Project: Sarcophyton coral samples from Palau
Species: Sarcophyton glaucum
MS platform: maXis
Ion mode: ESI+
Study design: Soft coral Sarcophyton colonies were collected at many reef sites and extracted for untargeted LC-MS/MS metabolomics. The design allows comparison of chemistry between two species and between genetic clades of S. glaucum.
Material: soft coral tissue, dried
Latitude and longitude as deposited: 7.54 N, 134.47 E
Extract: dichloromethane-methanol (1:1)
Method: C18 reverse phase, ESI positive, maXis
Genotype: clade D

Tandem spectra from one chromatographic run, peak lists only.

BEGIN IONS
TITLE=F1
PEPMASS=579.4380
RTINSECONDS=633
323.1877 100
324.1906 20
325.2013 11
341.1988 3
577.4216 17
579.4383 47
END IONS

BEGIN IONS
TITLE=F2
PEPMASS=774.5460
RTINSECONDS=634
120.9356 25
163.9852 56
633.5181 35
731.5013 100
732.5041 54
733.5073 19
771.5689 30
771.6349 21
772.5764 30
774.5485 83
END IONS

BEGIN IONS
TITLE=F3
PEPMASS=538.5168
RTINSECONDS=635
252.2517 12
264.2538 100
265.2574 23
282.2658 17
283.2679 3
END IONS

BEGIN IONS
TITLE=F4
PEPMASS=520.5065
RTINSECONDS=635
252.2531 12
264.2538 100
265.2570 28
282.2657 17
517.3686 5
520.5047 3
END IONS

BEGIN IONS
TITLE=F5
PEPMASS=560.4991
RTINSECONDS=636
121.0700 2
123.0138 2
223.0763 2
267.2553 1
303.1788 3
513.4167 1
557.4513 15
558.2947 2
558.4551 6
560.4996 100
END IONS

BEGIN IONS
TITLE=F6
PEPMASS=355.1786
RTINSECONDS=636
121.0718 6
163.0469 7
179.0833 5
183.0408 7
197.0548 6
223.0733 8
265.0948 5
353.1425 7
353.1948 6
355.1778 100
END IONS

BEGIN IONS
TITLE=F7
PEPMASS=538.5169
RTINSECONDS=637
252.2528 17
256.2505 4
264.2536 100
265.2579 24
282.2661 19
283.2681 5
520.5102 3
536.6076 13
END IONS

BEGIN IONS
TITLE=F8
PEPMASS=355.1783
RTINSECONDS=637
109.0371 11
123.0155 6
124.9902 6
197.0593 6
217.1029 6
223.0747 8
295.1325 6
335.1358 7
353.1823 11
355.1793 100
END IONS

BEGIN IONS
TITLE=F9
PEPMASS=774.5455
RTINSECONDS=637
120.9380 21
163.9839 62
184.0510 19
463.2177 34
633.5198 37
731.5008 100
732.5038 41
771.5597 26
772.5727 51
774.5474 91
END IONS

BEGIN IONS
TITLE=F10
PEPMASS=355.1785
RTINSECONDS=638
81.0351 9
153.0250 6
165.0309 6
179.0817 11
181.0609 10
279.1414 6
295.1377 7
353.1426 6
353.1782 14
355.1788 100
END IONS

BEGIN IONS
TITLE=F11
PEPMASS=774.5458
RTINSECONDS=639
120.9373 37
163.9856 67
184.0514 29
261.0959 27
633.5212 47
731.5001 98
732.5006 48
771.5632 40
772.5755 57
774.5480 100
END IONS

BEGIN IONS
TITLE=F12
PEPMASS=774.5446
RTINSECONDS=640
120.9371 39
163.9842 67
261.0976 43
463.2152 25
633.5223 44
731.5020 100
732.5055 43
771.5609 53
772.5684 72
774.5448 98
END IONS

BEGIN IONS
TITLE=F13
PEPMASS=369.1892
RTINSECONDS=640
123.0121 9
179.0460 16
181.0641 9
223.0787 15
237.0957 21
295.1374 10
309.1568 12
367.1639 17
367.1970 10
369.1947 100
END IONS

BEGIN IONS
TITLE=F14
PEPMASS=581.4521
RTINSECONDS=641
253.0914 6
323.1868 26
325.2023 17
327.2205 22
537.4611 29
538.4623 10
578.5815 6
579.4377 42
579.6581 6
581.4553 100
END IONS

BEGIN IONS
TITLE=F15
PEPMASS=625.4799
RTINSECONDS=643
540.0031 8
558.0156 5
565.4600 11
566.4569 5
622.0278 58
623.0305 19
623.3716 4
623.4663 6
623.5156 5
625.4788 100
END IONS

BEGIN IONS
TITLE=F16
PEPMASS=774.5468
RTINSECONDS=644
120.9369 26
163.9856 55
463.2156 31
591.4389 26
633.5211 49
731.5009 89
732.5045 41
771.5598 40
772.5703 64
774.5477 100
END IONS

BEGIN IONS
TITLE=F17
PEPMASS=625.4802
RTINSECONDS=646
369.2349 6
527.4046 9
540.0026 18
559.4630 12
565.4604 9
622.0295 100
623.0326 26
623.4673 11
623.5209 7
625.4757 58
END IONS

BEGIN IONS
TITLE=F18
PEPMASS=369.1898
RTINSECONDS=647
123.0136 14
133.0740 8
137.0289 7
181.0619 19
183.0405 9
191.1229 8
197.0606 7
237.0949 15
367.2030 21
369.1944 100
END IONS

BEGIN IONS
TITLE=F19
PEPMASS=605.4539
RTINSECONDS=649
179.1200 2
224.1102 2
321.1711 11
348.2785 3
602.4797 2
602.5602 4
603.4093 4
603.4960 11
603.5623 2
605.4537 100
END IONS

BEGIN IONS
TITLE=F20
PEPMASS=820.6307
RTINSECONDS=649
184.0501 1
635.5325 1
753.5572 1
754.5624 1
759.5256 1
760.5280 1
817.6128 2
818.6081 3
818.6784 1
820.6314 100
END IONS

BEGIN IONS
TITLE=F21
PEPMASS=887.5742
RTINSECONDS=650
531.2379 13
549.2487 9
559.2328 9
591.2600 100
592.2631 41
608.2635 14
609.2707 48
610.2729 19
869.5634 10
887.5730 22
END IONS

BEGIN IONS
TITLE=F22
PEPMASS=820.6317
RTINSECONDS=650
184.0504 1
224.1832 1
349.1496 1
497.3150 1
759.5414 1
760.5320 1
817.6087 3
818.6089 3
818.7039 1
820.6311 100
END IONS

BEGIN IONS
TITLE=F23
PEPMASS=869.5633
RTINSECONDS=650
104.0773 3
132.0736 4
533.2507 6
534.2573 3
591.2607 43
592.2638 27
593.2739 26
594.2786 8
867.7018 2
869.5628 100
END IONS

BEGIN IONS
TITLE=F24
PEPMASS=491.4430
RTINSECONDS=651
80.9987 8
95.0514 7
107.0536 6
151.0877 12
165.1032 17
179.1205 6
235.1888 100
236.1933 14
249.1672 8
253.2014 20
END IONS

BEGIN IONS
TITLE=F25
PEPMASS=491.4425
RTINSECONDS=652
115.0427 12
151.0881 11
165.1049 20
217.1743 9
235.1888 100
236.1953 18
249.1670 9
433.2073 14
489.2787 10
489.4269 12
END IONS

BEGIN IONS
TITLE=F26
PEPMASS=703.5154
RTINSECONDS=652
135.0844 2
255.1944 2
479.2621 4
591.3864 15
592.3916 5
700.5059 1
700.5640 4
701.4422 1
701.5658 4
703.5142 100
END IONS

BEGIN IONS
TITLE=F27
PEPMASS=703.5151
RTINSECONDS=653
95.0537 3
97.0713 2
121.0748 2
479.2569 4
591.3852 19
592.3932 6
700.5709 5
701.5258 5
701.5807 5
703.5156 100
END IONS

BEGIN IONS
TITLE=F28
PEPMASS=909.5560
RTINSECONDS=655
537.2250 29
538.2294 15
555.2395 18
581.2191 16
587.2624 20
613.2415 18
631.2538 99
632.2588 38
633.2547 12
909.5559 100
END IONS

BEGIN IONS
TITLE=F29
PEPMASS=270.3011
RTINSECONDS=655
102.0953 3
122.0691 3
184.1811 3
186.2002 42
187.2055 3
226.2344 12
227.2437 4
230.1204 3
254.2297 2
270.3006 100
END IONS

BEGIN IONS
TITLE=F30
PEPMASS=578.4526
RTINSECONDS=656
196.0741 100
197.0777 9
575.3781 5
578.4520 71
END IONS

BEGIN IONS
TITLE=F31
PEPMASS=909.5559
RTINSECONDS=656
537.2212 26
538.2237 11
555.2383 18
581.2166 15
587.2588 15
613.2414 16
631.2531 100
632.2539 45
633.2624 8
909.5551 85
END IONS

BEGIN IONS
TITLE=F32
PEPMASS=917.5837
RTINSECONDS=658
552.2693 18
565.2440 17
579.2593 42
580.2654 30
607.2555 34
639.2810 81
640.2838 32
885.5580 53
886.5604 38
917.5831 100
END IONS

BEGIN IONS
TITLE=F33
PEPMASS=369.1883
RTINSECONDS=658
123.0136 21
179.0522 9
181.0626 11
197.0555 8
209.0621 9
223.0734 9
237.0936 14
293.1201 9
367.1602 24
369.1929 100
END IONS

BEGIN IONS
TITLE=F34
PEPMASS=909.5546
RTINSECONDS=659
537.2231 18
538.2270 16
555.2311 24
581.2164 12
587.2598 18
613.2399 17
631.2516 100
632.2565 46
633.2545 11
909.5532 75
END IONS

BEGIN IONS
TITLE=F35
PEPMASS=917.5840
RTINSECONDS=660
552.2707 13
565.2437 13
579.2588 40
580.2625 20
607.2548 26
639.2809 66
640.2856 32
885.5583 39
886.5593 25
917.5845 100
END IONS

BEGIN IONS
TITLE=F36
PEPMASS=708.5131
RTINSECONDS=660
439.1967 15
495.2630 85
496.2667 29
551.3266 100
552.3304 37
607.3902 97
608.3946 42
609.3975 8
663.4546 76
664.4579 33
END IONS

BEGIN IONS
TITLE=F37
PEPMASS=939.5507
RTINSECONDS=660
555.1918 11
556.1893 10
601.2292 100
602.2314 47
603.2284 22
629.2255 30
630.2324 12
660.2419 18
661.2519 20
879.5344 11
END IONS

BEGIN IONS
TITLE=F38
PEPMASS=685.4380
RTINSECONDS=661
685.4380 100
END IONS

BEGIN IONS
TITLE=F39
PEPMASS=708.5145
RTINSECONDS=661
439.1983 15
495.2629 85
496.2663 25
551.3275 100
552.3316 38
607.3913 98
608.3946 42
663.4559 79
664.4586 40
665.4619 9
END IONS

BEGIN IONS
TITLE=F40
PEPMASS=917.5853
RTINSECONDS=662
565.2432 22
579.2657 45
580.2720 25
593.2418 26
607.2510 31
639.2838 87
640.2844 38
643.2830 21
685.4395 29
917.5856 100
END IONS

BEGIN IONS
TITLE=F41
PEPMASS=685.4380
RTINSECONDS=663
685.4379 100
END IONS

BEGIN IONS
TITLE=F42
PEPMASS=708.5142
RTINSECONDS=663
439.1979 16
495.2635 83
496.2662 26
551.3275 100
552.3318 34
607.3914 87
608.3943 37
609.3984 9
663.4546 70
664.4589 34
END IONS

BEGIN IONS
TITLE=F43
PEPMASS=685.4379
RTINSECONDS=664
685.4376 100
END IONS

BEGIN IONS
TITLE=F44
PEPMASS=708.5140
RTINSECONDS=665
439.1982 12
495.2616 81
496.2695 25
551.3265 100
552.3309 36
607.3912 92
608.3944 41
663.4548 65
664.4600 39
665.4635 9
END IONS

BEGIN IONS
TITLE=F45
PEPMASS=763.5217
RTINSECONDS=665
101.0393 100
102.0409 6
102.0958 20
177.0686 6
196.0724 8
378.2232 7
760.6061 21
760.6489 28
761.5906 24
761.6449 20
END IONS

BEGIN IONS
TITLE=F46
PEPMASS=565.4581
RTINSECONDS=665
121.0728 6
149.0704 4
307.1905 24
309.2062 45
310.2125 12
310.2932 4
562.5234 5
563.3812 5
563.4413 100
565.4541 26
END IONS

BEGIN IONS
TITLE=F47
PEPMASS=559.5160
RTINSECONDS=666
95.0164 1
149.0683 1
302.2674 1
307.1910 2
457.3605 1
557.4507 1
557.4845 1
559.5163 100
END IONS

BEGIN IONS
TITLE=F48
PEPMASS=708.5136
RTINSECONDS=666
439.1982 11
495.2639 86
496.2652 33
551.3263 100
552.3301 34
607.3895 86
608.3953 48
639.4963 14
663.4571 70
664.4601 34
END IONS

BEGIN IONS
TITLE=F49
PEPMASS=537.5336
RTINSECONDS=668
281.2819 21
282.2657 100
283.2701 21
299.2934 23
300.2987 4
537.5315 6
END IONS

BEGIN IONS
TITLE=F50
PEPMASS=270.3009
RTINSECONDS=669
69.0349 2
72.0451 3
102.0977 3
184.1893 3
186.2005 33
187.2052 3
188.2076 3
226.2337 12
227.2361 2
270.3010 100
END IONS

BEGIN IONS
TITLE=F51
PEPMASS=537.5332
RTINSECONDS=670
281.2815 15
282.2658 100
283.2694 22
284.2734 3
299.2928 19
300.3003 5
END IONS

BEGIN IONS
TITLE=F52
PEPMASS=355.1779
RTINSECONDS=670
179.0783 6
209.0618 7
224.0786 5
254.1203 6
272.0011 6
313.1606 7
353.1902 6
355.1791 100
END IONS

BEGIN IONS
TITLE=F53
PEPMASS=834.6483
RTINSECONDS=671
831.6104 1
834.6477 100
END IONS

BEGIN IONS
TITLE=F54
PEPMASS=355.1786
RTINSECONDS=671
123.0147 8
163.0474 5
177.0710 7
209.0583 12
237.0958 7
281.0918 6
310.3325 6
311.3455 6
353.1721 12
355.1790 100
END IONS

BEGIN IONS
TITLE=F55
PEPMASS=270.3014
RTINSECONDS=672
95.0516 2
102.0953 4
184.0639 2
184.1862 2
186.2005 26
187.2041 4
226.2336 6
227.2400 2
254.2306 2
270.3006 100
END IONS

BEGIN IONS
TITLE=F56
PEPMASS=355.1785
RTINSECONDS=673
123.0131 7
179.0467 5
179.0825 6
265.0897 5
295.1447 9
310.3330 5
353.1403 13
353.1787 11
355.1772 100
END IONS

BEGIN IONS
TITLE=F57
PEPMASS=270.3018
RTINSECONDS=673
102.0966 4
123.0522 2
125.0376 2
173.1140 2
184.1825 3
186.1999 38
226.2359 15
227.2368 3
270.3012 100
END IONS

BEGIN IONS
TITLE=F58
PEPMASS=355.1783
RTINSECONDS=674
123.0516 9
179.0817 5
198.1084 6
209.0611 8
223.0764 6
239.0729 7
267.1005 7
295.1390 12
353.1481 9
355.1791 100
END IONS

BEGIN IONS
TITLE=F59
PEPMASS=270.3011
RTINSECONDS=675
83.0517 2
100.0816 2
102.0950 3
184.1826 4
186.2011 42
187.2047 3
204.0401 4
226.2343 9
268.2496 3
270.2999 100
END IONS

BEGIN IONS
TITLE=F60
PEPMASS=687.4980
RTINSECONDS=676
279.1068 100
280.1118 19
685.4379 81
685.5234 4
687.4993 81
END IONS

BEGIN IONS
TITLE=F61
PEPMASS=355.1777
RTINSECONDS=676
179.0460 5
179.0866 6
181.0593 6
187.0175 5
195.0770 5
209.0576 7
221.0970 8
223.0797 6
295.1335 9
355.1787 100
END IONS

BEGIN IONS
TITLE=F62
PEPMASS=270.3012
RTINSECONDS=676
102.0955 2
139.1199 2
184.1852 3
186.2006 29
187.2080 2
226.2348 12
230.1236 2
254.2312 2
268.2492 2
270.3010 100
END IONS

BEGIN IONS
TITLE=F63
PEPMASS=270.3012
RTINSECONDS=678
102.0951 5
114.0980 2
168.0772 2
173.1094 2
184.1843 5
186.2002 27
188.0346 2
226.2311 5
268.2498 3
270.3018 100
END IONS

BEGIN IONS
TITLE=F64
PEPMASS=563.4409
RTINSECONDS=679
252.2543 6
264.2532 40
265.2562 4
282.2662 6
307.1862 7
309.2072 15
560.5193 31
561.3983 9
561.5214 12
563.4412 100
END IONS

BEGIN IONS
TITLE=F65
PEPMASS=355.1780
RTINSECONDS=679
179.0473 6
181.0651 6
295.1352 6
353.1278 6
353.1696 10
355.1777 100
END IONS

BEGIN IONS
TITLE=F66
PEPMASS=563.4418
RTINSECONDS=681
123.0511 2
264.2521 7
307.1917 11
308.1960 2
309.2094 3
560.5185 17
561.3646 3
561.4008 5
561.5126 4
563.4413 100
END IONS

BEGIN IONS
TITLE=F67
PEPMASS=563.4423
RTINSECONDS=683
109.0715 9
177.0674 7
181.0637 9
264.2519 10
267.2545 7
308.1976 8
560.5186 92
561.3760 14
561.5179 18
563.4415 100
END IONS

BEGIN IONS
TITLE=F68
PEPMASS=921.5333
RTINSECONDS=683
551.2633 19
552.2678 15
625.2198 100
626.2241 45
627.2215 40
628.2244 12
643.2334 46
644.2365 22
645.2263 20
921.5369 14
END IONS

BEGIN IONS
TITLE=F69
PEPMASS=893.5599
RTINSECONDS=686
539.2391 100
540.2443 41
541.2459 7
583.2331 4
614.2496 4
615.2573 26
616.2620 8
893.5593 30
END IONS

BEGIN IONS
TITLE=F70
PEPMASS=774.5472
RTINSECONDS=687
104.0761 39
163.9849 39
633.5228 34
634.5289 24
731.5036 92
732.5064 52
771.5766 38
771.6214 45
772.5795 100
774.5421 100
END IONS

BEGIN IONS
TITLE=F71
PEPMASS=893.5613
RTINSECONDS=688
539.2404 100
540.2428 45
541.2443 10
614.2478 5
615.2570 23
616.2628 11
893.5615 35
END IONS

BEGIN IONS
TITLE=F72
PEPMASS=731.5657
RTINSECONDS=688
196.0719 5
349.1898 91
350.1945 18
369.2878 4
383.3579 7
428.3704 11
728.5404 4
728.5984 10
729.5543 14
731.5635 100
END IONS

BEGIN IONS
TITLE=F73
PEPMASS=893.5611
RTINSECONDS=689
539.2406 100
540.2430 39
541.2479 5
583.2294 3
615.2560 23
616.2609 7
893.5589 28
END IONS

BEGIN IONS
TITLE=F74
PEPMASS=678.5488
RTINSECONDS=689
358.2985 15
359.3023 4
422.3028 43
423.3042 11
614.5501 28
615.5540 12
616.5556 4
675.5145 5
676.5150 3
678.5487 100
END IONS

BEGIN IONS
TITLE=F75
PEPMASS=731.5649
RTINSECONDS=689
109.0739 3
349.1896 77
350.1938 15
428.3667 15
429.3668 4
728.5977 6
729.4188 4
729.5386 6
729.5975 9
731.5637 100
END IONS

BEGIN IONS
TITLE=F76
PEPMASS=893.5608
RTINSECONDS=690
539.2401 100
540.2438 42
541.2477 10
583.2296 4
614.2498 4
615.2577 22
616.2606 10
893.5627 32
END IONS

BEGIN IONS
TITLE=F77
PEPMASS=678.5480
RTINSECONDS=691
358.2977 16
359.3042 3
422.3011 50
423.3025 11
424.2980 4
614.5490 29
615.5530 9
675.5223 8
676.5388 4
678.5487 100
END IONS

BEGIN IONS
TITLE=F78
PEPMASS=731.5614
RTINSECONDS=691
196.0764 4
349.1887 91
350.1932 21
351.1956 5
381.3461 4
383.3583 6
428.3678 13
728.6036 8
729.5906 10
731.5630 100
END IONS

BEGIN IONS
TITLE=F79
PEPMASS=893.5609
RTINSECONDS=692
539.2405 100
540.2439 36
541.2460 8
583.2316 4
614.2504 3
615.2581 22
616.2625 10
893.5613 31
END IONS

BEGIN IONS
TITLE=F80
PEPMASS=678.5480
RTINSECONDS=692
220.1460 3
358.2993 18
359.3071 3
422.3000 36
423.3041 13
614.5469 28
615.5523 16
675.5158 8
676.5194 4
678.5474 100
END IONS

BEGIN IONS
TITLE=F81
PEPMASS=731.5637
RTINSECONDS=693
175.1250 5
349.1883 100
350.1898 14
383.3661 6
428.3679 21
687.4505 6
728.5930 15
729.5418 9
729.5964 9
731.5630 98
END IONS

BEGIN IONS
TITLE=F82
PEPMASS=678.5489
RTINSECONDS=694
358.2991 15
359.3030 5
360.3155 4
422.3010 37
423.3013 12
614.5511 26
615.5515 11
675.5164 5
676.5518 3
678.5488 100
END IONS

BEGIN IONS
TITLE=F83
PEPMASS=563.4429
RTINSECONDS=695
121.0724 2
149.0694 4
304.2503 5
307.1916 4
308.1942 2
332.2812 3
560.5131 18
561.3845 5
561.5021 4
563.4421 100
END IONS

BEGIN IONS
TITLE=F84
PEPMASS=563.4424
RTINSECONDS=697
149.0725 6
159.0939 3
267.2567 2
291.1453 2
307.1949 8
560.4357 2
560.5165 17
561.3759 3
561.4909 4
563.4426 100
END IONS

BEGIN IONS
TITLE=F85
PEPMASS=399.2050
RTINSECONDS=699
123.0121 7
163.0488 7
211.0765 8
287.1080 7
311.2796 8
329.1927 7
341.1965 7
397.1852 11
397.3221 8
399.2050 100
END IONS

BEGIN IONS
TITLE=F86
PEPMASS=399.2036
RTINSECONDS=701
101.0362 4
123.0129 9
267.1071 6
295.8269 4
323.1431 5
323.2076 4
341.1934 5
397.2014 12
397.2858 8
399.2065 100
END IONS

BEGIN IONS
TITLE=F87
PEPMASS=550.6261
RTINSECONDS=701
177.0665 2
209.0604 3
277.1249 2
295.1338 2
296.3180 3
298.3369 2
307.1800 2
356.3769 2
547.3329 3
550.6262 100
END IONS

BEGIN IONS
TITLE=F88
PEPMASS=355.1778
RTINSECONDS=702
124.0182 5
181.0575 6
209.0568 5
237.0916 5
265.0868 6
295.1384 5
300.3113 27
301.3097 11
353.1411 7
355.1767 100
END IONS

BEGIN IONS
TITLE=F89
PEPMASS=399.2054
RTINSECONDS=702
206.1012 6
209.0601 7
211.0766 7
237.0978 7
260.0912 5
267.1070 7
311.2217 5
397.1796 14
397.2076 20
399.2068 100
END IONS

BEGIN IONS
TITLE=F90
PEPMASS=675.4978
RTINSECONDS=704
135.0914 3
293.1226 100
294.1252 21
295.1355 4
329.1437 5
422.3007 7
614.5443 18
615.5589 4
673.5284 7
675.4973 84
END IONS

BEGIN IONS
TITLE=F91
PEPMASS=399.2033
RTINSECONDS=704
123.0107 5
181.0605 5
205.0627 5
237.0915 5
253.1254 6
355.2006 5
396.2032 6
397.1858 10
397.3872 7
399.2062 100
END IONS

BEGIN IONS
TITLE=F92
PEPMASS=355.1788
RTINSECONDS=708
97.0311 5
119.0555 5
123.0148 5
181.0606 4
209.0573 6
223.0797 6
295.1414 7
353.1440 9
353.1775 8
355.1785 100
END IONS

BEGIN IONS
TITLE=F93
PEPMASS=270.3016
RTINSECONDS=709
85.0672 5
102.1007 2
123.0124 3
186.1991 34
204.0401 5
226.2352 16
227.2361 5
254.2301 3
268.2542 3
270.3015 100
END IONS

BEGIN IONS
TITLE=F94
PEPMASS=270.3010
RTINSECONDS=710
100.0811 3
184.1879 3
186.2021 26
187.2003 2
204.0408 3
226.2350 11
227.2428 3
254.2321 3
268.2482 4
270.3012 100
END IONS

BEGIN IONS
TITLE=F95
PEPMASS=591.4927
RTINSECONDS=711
177.0666 4
335.2451 46
336.2464 12
355.1812 4
363.2815 4
588.5470 12
589.3818 5
589.4291 8
589.5641 9
591.4943 100
END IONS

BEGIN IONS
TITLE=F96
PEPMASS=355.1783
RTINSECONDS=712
123.0097 7
125.0185 7
181.0603 11
187.0158 5
209.0590 7
223.0776 6
223.1054 5
295.1383 5
353.1382 7
355.1791 100
END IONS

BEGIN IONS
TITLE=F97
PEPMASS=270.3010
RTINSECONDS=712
83.0513 2
97.0669 2
147.0891 2
184.1845 4
186.1997 23
187.2049 7
226.2358 10
227.2379 3
268.2487 5
270.3018 100
END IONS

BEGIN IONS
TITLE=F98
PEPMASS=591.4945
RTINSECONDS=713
197.0570 6
221.0907 4
233.0978 5
323.1382 4
335.2443 57
336.2473 14
588.5507 19
589.4200 10
589.5403 4
591.4947 100
END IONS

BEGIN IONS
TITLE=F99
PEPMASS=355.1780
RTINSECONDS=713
181.0647 14
188.9926 6
209.0585 6
223.0702 9
295.1367 12
353.1573 16
355.1769 100
END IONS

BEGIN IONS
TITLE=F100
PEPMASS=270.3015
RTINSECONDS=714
83.0516 3
158.1641 5
184.1849 5
186.2010 40
187.2021 5
208.1556 3
226.2343 20
227.2382 2
268.2482 3
270.3004 100
END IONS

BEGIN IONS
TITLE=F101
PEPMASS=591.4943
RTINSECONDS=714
197.0600 5
273.1271 5
335.2454 68
336.2481 6
389.1760 5
588.5022 6
588.5556 28
589.4022 12
589.5447 6
591.4954 100
END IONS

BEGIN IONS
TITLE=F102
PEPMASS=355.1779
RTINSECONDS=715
181.0602 7
183.0389 10
209.0622 11
223.0777 7
249.0888 6
253.1256 8
295.1380 9
296.1461 8
353.1559 18
355.1772 100
END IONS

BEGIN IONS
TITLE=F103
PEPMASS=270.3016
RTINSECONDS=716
83.0488 3
85.0668 3
120.0664 2
128.1154 2
184.1862 3
186.2002 30
187.2016 3
226.2326 14
268.2462 3
270.3011 100
END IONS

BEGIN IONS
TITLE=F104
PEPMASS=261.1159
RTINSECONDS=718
166.9878 4
220.1547 4
259.1085 7
261.1148 100
END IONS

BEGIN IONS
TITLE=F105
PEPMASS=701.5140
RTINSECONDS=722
293.1226 100
294.1257 20
317.1591 6
321.1538 4
699.5320 6
701.5135 90
END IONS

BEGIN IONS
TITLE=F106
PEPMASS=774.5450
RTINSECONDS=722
104.0752 26
120.9381 22
163.9846 48
307.2867 20
633.5222 38
731.5015 100
732.5022 51
771.6088 31
772.5799 74
774.5541 69
END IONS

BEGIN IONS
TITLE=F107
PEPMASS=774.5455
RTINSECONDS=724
104.0752 20
120.9365 19
163.9846 56
633.5172 28
634.5294 18
731.5000 97
732.5055 39
771.6131 30
772.5762 58
774.5468 100
END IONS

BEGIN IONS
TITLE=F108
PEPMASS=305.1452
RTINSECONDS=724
91.0202 8
95.0171 6
191.0434 3
212.2154 5
303.1299 10
305.1454 100
END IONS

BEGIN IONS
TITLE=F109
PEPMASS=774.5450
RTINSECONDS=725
120.9362 25
163.9843 56
307.2864 28
463.2176 22
633.5208 33
731.5033 100
732.5048 43
771.6091 19
772.5781 43
774.5453 93
END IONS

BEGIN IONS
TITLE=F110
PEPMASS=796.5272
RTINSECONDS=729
104.0750 3
124.9724 2
167.9565 10
184.0517 55
185.0554 3
185.9686 4
361.2676 3
753.4915 4
793.6846 2
796.5264 100
END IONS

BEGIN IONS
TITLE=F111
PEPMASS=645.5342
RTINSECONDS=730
264.2539 79
265.2568 14
280.2503 25
500.4819 8
502.4948 92
503.4989 40
504.5009 6
518.4911 10
520.5052 100
521.5089 40
END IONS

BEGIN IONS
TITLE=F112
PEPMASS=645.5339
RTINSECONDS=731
264.2538 84
265.2570 16
280.2501 34
500.4784 10
502.4947 100
503.4978 38
518.4906 9
520.5054 97
521.5095 37
522.5124 8
END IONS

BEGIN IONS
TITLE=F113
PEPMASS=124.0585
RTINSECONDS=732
79.0183 2
80.0156 5
83.0255 34
95.0187 2
106.0343 5
107.0290 17
120.0511 3
121.0599 7
122.0675 8
124.0591 100
END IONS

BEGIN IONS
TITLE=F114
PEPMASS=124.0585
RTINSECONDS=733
77.0032 3
79.0176 3
83.0260 40
84.0301 8
106.0345 10
107.0290 14
121.0600 9
122.0666 6
124.0578 100
END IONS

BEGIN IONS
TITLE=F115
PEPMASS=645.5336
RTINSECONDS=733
262.2390 11
264.2535 74
265.2574 17
280.2502 31
500.4801 16
502.4952 95
503.4985 37
518.4895 15
520.5057 100
521.5106 39
END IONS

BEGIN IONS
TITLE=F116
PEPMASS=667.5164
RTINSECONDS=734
129.9753 17
147.9878 100
540.4749 12
542.4883 79
543.4921 26
558.4833 20
560.5005 90
561.5034 37
665.4998 15
667.5165 97
END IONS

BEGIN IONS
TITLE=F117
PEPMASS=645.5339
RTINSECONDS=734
262.2384 11
264.2537 88
265.2569 18
280.2501 36
500.4793 17
502.4952 98
503.4992 41
518.4897 15
520.5054 100
521.5096 42
END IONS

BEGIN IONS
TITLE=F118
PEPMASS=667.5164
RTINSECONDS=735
129.9758 20
147.9876 92
542.4863 84
543.4918 23
558.4854 15
560.5005 96
561.5059 42
622.0257 33
665.5009 26
667.5145 100
END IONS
